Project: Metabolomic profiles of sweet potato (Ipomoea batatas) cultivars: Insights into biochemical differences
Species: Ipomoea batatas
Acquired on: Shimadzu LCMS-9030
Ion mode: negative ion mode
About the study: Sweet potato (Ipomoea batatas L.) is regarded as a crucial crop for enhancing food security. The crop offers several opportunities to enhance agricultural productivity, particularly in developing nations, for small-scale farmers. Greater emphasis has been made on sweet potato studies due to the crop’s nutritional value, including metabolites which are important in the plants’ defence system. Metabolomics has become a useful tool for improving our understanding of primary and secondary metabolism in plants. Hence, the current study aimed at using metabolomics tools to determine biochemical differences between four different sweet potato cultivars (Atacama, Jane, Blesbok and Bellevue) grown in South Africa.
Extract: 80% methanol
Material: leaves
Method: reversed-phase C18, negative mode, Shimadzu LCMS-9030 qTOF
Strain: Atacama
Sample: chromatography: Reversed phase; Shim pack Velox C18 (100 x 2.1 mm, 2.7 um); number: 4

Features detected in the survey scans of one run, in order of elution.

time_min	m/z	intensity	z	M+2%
3.02	707.9207	1.6e3	-	-
3.02	708.0178	1.5e3	-	-
3.02	353.9240	1.3e3	-	-
3.02	353.4432	1.1e3	-	-
3.02	707.9674	1.5e3	-	-
3.03	178.9879	1.3e3	-	-
3.03	354.0336	1.1e3	-	-
3.03	709.0802	1.8e3	-	-
3.05	708.3621	2.4e3	-	-
3.05	751.1498	2.1e3	-	-
3.05	353.7220	2.0e3	-	-
3.05	707.1155	1.3e3	-	-
3.05	391.0438	1.1e3	-	-
3.05	709.0515	2.6e3	-	-
3.05	707.8902	2.3e3	-	-
3.05	553.1196	1.7e3	-	-
3.06	710.0955	1.1e3	-	-
3.06	707.9160	1.9e3	-	-
3.06	710.1391	1.1e3	-	-
3.07	707.9810	1.7e3	-	-
3.07	707.7774	1.3e3	-	-
3.07	708.3731	1.6e3	-	-
3.07	353.3665	1.6e3	-	-
3.07	708.9364	1.5e3	-	-
3.07	707.6815	1.6e3	3	-
3.08	355.2308	1.1e3	-	-
3.09	353.6570	2.4e3	-	-
3.10	389.0651	1.9e3	-	-
3.10	858.2412	1.7e3	-	-
3.10	353.5536	2.7e3	-	-
3.10	710.1239	1.8e3	-	-
3.10	707.0946	1.6e3	-	-
3.10	352.9768	1.5e3	-	-
3.11	353.9891	1.3e3	-	-
3.11	857.2377	4.0e3	-	-
3.13	710.0881	2.0e3	-	-
3.13	708.6768	1.2e3	-	-
3.13	353.9232	1.5e3	1	-
3.13	708.4921	1.2e3	-	-
3.14	707.1045	1.7e3	-	-
3.14	707.8433	2.6e3	-	-
3.14	354.2085	2.1e3	-	-
3.14	709.3268	1.4e3	-	-
3.14	353.3699	1.0e3	-	-
3.15	354.8909	1.1e3	-	-
3.15	355.2318	1.5e3	-	-
3.16	356.0983	4.1e3	-	-
3.16	708.5529	1.4e3	-	-
3.16	710.0601	1.5e3	2	-
3.16	354.8130	1.3e3	-	-
3.16	354.5647	1.1e3	-	-
3.16	353.2608	1.1e3	-	-
3.16	709.0251	3.2e3	-	-
3.16	325.0933	2.2e3	-	-
3.16	353.9897	1.6e3	-	-
3.16	352.0765	1.4e3	-	-
3.17	353.3900	2.9e3	-	-
3.17	709.5868	2.0e3	-	-
3.17	354.4332	1.9e3	3	-
3.17	721.1636	1.7e3	-	-
3.17	353.5094	3.6e3	-	-
3.17	354.5406	1.5e3	-	-
3.17	707.7793	3.3e3	-	-
3.17	353.5396	2.1e3	-	-
3.17	354.7473	1.7e3	-	-
3.17	922.1817	1.4e3	1	-
3.18	452.0634	3.9e3	-	-
3.18	443.0838	3.5e3	-	-
3.18	708.8346	2.2e3	-	-
3.18	710.3328	1.9e3	1	-
3.18	453.0599	1.6e3	-	-
3.18	708.7370	1.1e3	-	-
3.18	353.9445	2.7e3	-	-
3.18	708.8661	2.5e3	2	-
3.18	708.8044	2.3e3	-	-
3.18	354.3021	2.1e3	3	-
3.18	354.7200	1.4e3	-	-
3.18	707.6681	1.3e3	-	-
3.18	353.8982	1.3e3	-	-
3.18	708.5217	1.3e3	-	-
3.19	353.5256	4.2e3	-	-
3.19	353.5770	4.1e3	-	-
3.19	709.5336	1.7e3	2	-
3.19	709.9953	1.4e3	-	-
3.19	708.6167	1.4e3	-	-
3.19	709.6992	1.1e3	3	-
3.19	710.6851	1.1e3	-	-
3.19	707.3902	3.3e3	-	-
3.19	353.5964	2.8e3	-	-
3.19	710.1241	2.1e3	-	-
3.19	353.6793	2.1e3	-	-
3.20	707.8757	3.3e3	-	-
3.20	707.7451	2.9e3	3	-
3.20	354.2772	1.9e3	-	-
3.20	354.5137	1.6e3	-	-
3.20	708.4280	1.2e3	-	-
3.20	707.9022	2.7e3	-	-
3.20	708.7687	2.6e3	2	-
3.20	707.5301	2.1e3	-	-
3.20	353.4301	1.7e3	-	-
3.20	708.6787	1.6e3	-	-
3.20	707.6467	1.5e3	2	-
3.20	921.6806	1.2e3	1	-
3.20	353.6220	2.8e3	-	-
3.20	707.7103	2.7e3	-	-
3.20	708.5826	1.8e3	2	-
3.20	354.6598	1.2e3	-	-
3.21	708.1148	2.6e3	-	-
3.21	708.3949	2.6e3	-	-
3.21	708.0215	2.5e3	-	-
3.21	353.8752	1.8e3	-	-
3.21	709.6249	1.7e3	3	-
3.21	354.4578	1.7e3	-	-
3.21	708.4905	1.3e3	-	-
3.21	556.5929	1.2e3	-	-
3.21	711.2780	1.1e3	-	-
3.21	733.6418	1.1e3	-	-
3.21	707.9922	3.2e3	-	-
3.21	353.7877	2.2e3	-	-
3.21	354.4105	2.0e3	-	-
3.21	353.4154	1.9e3	-	-
3.21	746.1419	1.9e3	1	-
3.21	354.3448	1.7e3	-	-
3.21	709.4926	1.4e3	-	-
3.21	709.6629	1.3e3	-	-
3.22	732.1735	2.4e3	-	-
3.22	354.4837	1.6e3	-	-
3.22	715.1709	1.5e3	-	-
3.22	193.0603	1.4e3	-	-
3.22	354.2552	1.3e3	-	-
3.22	658.1577	2.5e3	-	-
3.22	709.1211	2.4e3	-	-
3.22	708.6450	2.0e3	-	-
3.22	354.3661	2.0e3	-	-
3.22	481.0011	1.5e3	-	-
3.22	178.9940	1.4e3	-	-
3.22	710.7326	1.3e3	-	-
3.22	710.8101	1.1e3	3	-
3.22	710.6443	1.1e3	2	-
3.22	353.8313	2.3e3	-	-
3.22	744.6316	1.5e3	-	-
3.22	354.8399	1.3e3	-	-
3.22	709.8724	1.2e3	-	-
3.23	354.2320	1.8e3	-	-
3.23	354.3258	1.5e3	-	-
3.23	709.4516	1.4e3	-	-
3.23	707.9386	3.1e3	-	-
3.23	708.0501	2.7e3	-	-
3.23	353.6988	2.6e3	3	-
3.23	353.7208	2.2e3	-	-
3.23	353.9665	1.8e3	-	-
3.23	436.0738	1.4e3	-	-
3.23	723.1782	1.1e3	-	-
3.24	708.9920	2.9e3	-	-
3.24	708.9358	2.4e3	-	-
3.24	353.7658	2.2e3	-	-
3.24	707.9621	2.2e3	2	-
3.24	354.3896	1.8e3	-	-
3.24	709.4079	1.5e3	2	-
3.24	354.6897	1.4e3	-	-
3.24	353.5408	1.3e3	-	-
3.24	354.8669	1.1e3	-	-
3.24	707.8073	3.6e3	-	-
3.24	707.0748	1.5e3	-	-
3.24	354.7884	1.3e3	-	-
3.24	453.0628	1.2e3	-	-
3.24	353.4846	3.6e3	-	-
3.24	708.9584	3.4e3	-	-
3.24	353.4586	2.5e3	-	-
3.24	353.4154	2.1e3	-	-
3.24	750.1596	1.4e3	-	-
3.24	353.9234	1.2e3	-	-
3.25	708.3636	1.9e3	-	-
3.25	353.5258	3.6e3	-	-
3.25	707.5818	1.5e3	-	-
3.25	708.5515	1.4e3	-	-
3.26	749.1561	4.1e3	-	-
3.26	708.9036	3.4e3	-	-
3.26	710.1362	1.9e3	-	-
3.26	709.3314	1.1e3	-	-
3.27	706.1730	3.2e3	-	-
3.27	865.2064	1.6e3	-	-
3.27	709.0554	2.9e3	2	-
3.27	741.1683	1.2e3	-	-
3.27	353.3312	2.0e3	-	-
3.28	707.6878	1.1e3	-	-
3.28	671.1663	2.9e3	1	20
3.28	708.3717	1.4e3	-	-
3.28	353.3661	1.4e3	-	-
3.29	715.1709	1.5e3	1	-
3.29	407.0074	1.2e3	-	-
3.29	353.4433	1.4e3	-	-
3.30	353.7204	1.6e3	-	-
3.30	465.0756	2.1e3	-	-
3.30	353.6626	1.2e3	-	-
3.30	707.8244	1.2e3	-	-
3.30	708.0147	1.2e3	-	-
3.30	549.1139	1.1e3	-	-
3.31	454.0155	1.0e3	-	-
3.31	707.7509	1.4e3	-	-
3.32	452.0059	2.5e3	-	-
3.32	391.0445	1.4e3	-	-
3.32	453.0131	2.9e3	-	-
3.32	367.1038	2.4e3	1	-
3.32	383.0083	1.7e3	-	-
3.32	498.0108	1.2e3	-	-
3.32	351.0727	3.5e3	-	-
3.32	437.0428	1.8e3	-	-
3.32	353.6502	1.1e3	-	-
3.33	403.1614	1.7e3	-	-
3.33	422.0794	3.3e3	-	-
3.33	376.0737	2.4e3	-	-
3.33	787.1961	2.4e3	1	-
3.33	443.0587	2.2e3	-	-
3.34	493.1001	1.3e3	-	-
3.34	721.2002	1.3e3	-	-
3.34	416.0843	1.2e3	-	-
3.35	353.0495	1.3e3	-	-
3.35	753.1936	1.1e3	-	-
3.35	707.3700	1.6e3	-	-
3.35	611.1629	1.2e3	-	-
3.35	511.1106	2.2e3	-	-
3.35	532.1189	2.0e3	-	-
3.36	503.1419	2.2e3	1	-
3.36	599.1998	3.1e3	1	-
3.36	887.3217	1.4e3	-	-
3.36	413.0446	1.1e3	-	-
3.36	179.0563	1.1e3	-	-
3.36	547.1102	3.6e3	1	-
3.36	303.0546	2.5e3	-	-
3.37	579.2309	2.7e3	-	-
3.37	728.1565	1.8e3	-	-
3.37	411.0473	2.7e3	1	-
3.38	467.1603	4.2e3	1	-
3.38	554.1195	1.1e3	2	-
3.38	805.2064	4.4e3	1	14
3.38	353.2234	1.1e3	-	-
3.39	417.1407	2.0e3	-	-
3.39	455.1034	3.5e3	-	-
3.39	819.2721	1.6e3	1	-
3.39	797.2897	1.2e3	-	-
3.39	863.2267	1.2e3	-	-
3.40	411.1282	2.0e3	1	-
3.40	509.1309	4.3e3	1	-
3.40	813.2459	1.6e3	-	-
3.41	717.1668	2.2e3	-	-
3.41	281.0700	1.8e3	-	-
3.41	456.1063	1.3e3	-	-
3.41	427.0886	3.1e3	1	-
3.41	511.1460	1.9e3	-	-
3.41	511.1807	1.7e3	1	-
3.42	385.1149	1.7e3	-	-
3.42	423.0901	1.6e3	-	-
3.42	683.1866	1.3e3	-	-
3.42	445.1992	1.5e3	-	-
3.42	353.5441	1.1e3	-	-
3.42	409.0763	2.8e3	-	-
3.43	377.0560	3.2e3	-	-
3.43	357.1192	2.3e3	-	-
3.43	515.1404	1.7e3	-	-
3.43	683.1741	2.0e3	-	-
3.43	337.0929	1.6e3	-	-
3.43	417.1062	1.2e3	-	-
3.43	501.1326	1.1e3	-	-
3.43	297.0645	4.4e3	1	-
3.43	225.0617	2.2e3	-	-
3.43	545.1493	2.2e3	-	-
3.43	346.1145	1.3e3	-	-
3.44	683.1651	1.8e3	-	-
3.44	411.0038	1.2e3	-	-
3.44	705.1005	1.5e3	-	-
3.44	657.1687	3.3e3	-	-
3.44	945.1975	1.8e3	-	-
3.45	473.1305	2.8e3	1	-
3.46	737.1956	2.7e3	-	-
3.46	467.0164	1.4e3	-	-
3.46	466.0202	1.8e3	-	-
3.46	488.1086	1.4e3	1	-
3.46	429.0142	1.1e3	-	-
3.47	595.1318	1.5e3	1	-
3.47	803.1707	1.4e3	-	-
3.47	329.0495	1.3e3	-	-
3.47	669.1505	1.1e3	-	-
3.47	363.0758	4.2e3	1	-
3.47	473.0975	1.7e3	-	-
3.47	207.0511	1.5e3	-	-
3.47	697.1396	1.3e3	-	-
3.48	963.2457	1.3e3	-	-
3.48	675.1613	2.5e3	1	-
3.48	305.4141	1.7e3	-	-
3.48	821.1979	1.3e3	-	-
3.48	487.1256	1.1e3	-	-
3.49	655.1125	1.8e3	1	-
3.49	805.1889	1.2e3	-	-
3.49	306.3437	1.1e3	-	-
3.49	371.0974	2.3e3	-	-
3.49	305.2958	2.0e3	-	-
3.49	892.2252	1.9e3	1	-
3.49	636.1424	1.7e3	-	-
3.49	305.5026	1.5e3	-	-
3.49	395.0403	1.5e3	-	-
3.49	855.2020	1.2e3	-	-
3.49	649.0995	1.1e3	-	-
3.49	305.4391	2.5e3	-	-
3.49	305.4619	1.7e3	-	-
3.49	306.1987	1.6e3	3	-
3.49	821.2024	1.5e3	-	-
3.49	306.1758	1.3e3	-	-
3.49	305.8683	1.1e3	-	-
3.50	305.7202	1.7e3	-	-
3.50	477.9541	1.6e3	-	-
3.50	765.2301	1.5e3	-	-
3.50	479.9505	1.3e3	-	-
3.50	499.1098	1.3e3	-	-
3.50	555.1155	1.3e3	-	-
3.50	305.6193	1.2e3	-	-
3.50	306.2990	1.2e3	-	-
3.50	305.3503	2.0e3	-	-
3.50	305.7021	1.4e3	-	-
3.50	306.3677	1.1e3	-	-
3.50	305.3875	1.1e3	-	-
3.50	306.6735	1.0e3	-	-
3.51	891.2224	4.1e3	-	-
3.51	825.1941	1.9e3	-	-
3.51	923.2466	1.7e3	1	-
3.51	305.4776	1.5e3	-	-
3.51	305.5258	1.5e3	-	-
3.51	861.1903	1.2e3	-	-
3.51	306.2582	1.2e3	-	-
3.51	305.9681	1.2e3	-	-
3.51	853.1896	2.1e3	1	-
3.51	305.6395	1.6e3	-	-
3.51	457.1361	1.5e3	-	-
3.51	305.6043	1.5e3	-	-
3.51	305.3206	1.4e3	-	-
3.51	703.1310	1.8e3	-	-
3.51	712.0789	1.2e3	-	-
3.51	306.3963	1.1e3	-	-
3.52	671.1505	1.5e3	-	-
3.52	595.1682	2.2e3	-	-
3.52	697.1195	1.4e3	-	-
3.52	953.2032	1.4e3	-	-
3.52	441.1616	1.4e3	-	-
3.52	393.1770	1.2e3	-	-
3.52	376.0738	1.8e3	-	-
3.53	836.1849	4.1e3	-	-
3.53	934.2335	2.2e3	1	-
3.53	965.2569	1.2e3	-	-
3.53	515.1217	3.4e3	-	-
3.53	353.5536	1.2e3	-	-
3.53	354.2086	1.2e3	-	-
3.53	452.0658	1.1e3	-	-
3.54	353.6748	1.2e3	-	-
3.54	745.1390	1.2e3	-	-
3.54	353.6214	1.2e3	-	-
3.54	723.1766	1.1e3	-	-
3.54	952.2466	3.2e3	1	-
3.54	760.0962	2.2e3	1	-
3.54	357.0826	1.1e3	-	-
3.54	353.3310	1.0e3	-	-
3.55	452.0057	1.7e3	-	-
3.55	451.0619	4.3e3	-	-
3.55	733.1519	2.3e3	1	-
3.55	785.1558	1.9e3	-	-
3.55	710.1918	1.8e3	-	-
3.55	751.1485	1.7e3	-	-
3.55	353.4845	1.4e3	-	-
3.55	435.0706	2.1e3	-	-
3.55	453.0127	1.9e3	1	-
3.55	557.1522	1.5e3	-	-
3.55	859.1778	1.2e3	-	-
3.56	693.1347	1.9e3	-	-
3.56	703.1411	1.3e3	-	-
3.56	335.0778	2.5e3	-	-
3.56	673.1820	2.1e3	-	-
3.56	715.1707	1.9e3	1	-
3.56	427.0714	1.1e3	-	-
3.56	349.0967	2.1e3	-	-
3.56	549.1245	1.4e3	-	-
3.56	461.1640	1.2e3	-	-
3.56	601.1418	1.2e3	-	-
3.56	881.1926	1.1e3	-	-
3.57	400.0770	2.9e3	2	-
3.57	646.1792	2.6e3	-	-
3.57	385.1512	2.1e3	-	-
3.57	319.0861	1.6e3	-	-
3.57	382.1149	4.1e3	-	-
3.57	763.2442	1.7e3	-	-
3.57	813.2467	1.2e3	-	-
3.58	509.1307	3.3e3	-	-
3.58	545.1324	2.4e3	-	-
3.58	575.1413	1.7e3	-	-
3.58	715.1322	1.6e3	-	-
3.58	407.1688	1.5e3	-	-
3.58	267.0665	1.4e3	-	-
3.58	613.1364	1.3e3	-	-
3.58	756.1781	1.3e3	-	-
3.58	455.1057	1.1e3	-	-
3.58	902.1779	1.1e3	-	-
3.58	336.1090	2.4e3	-	-
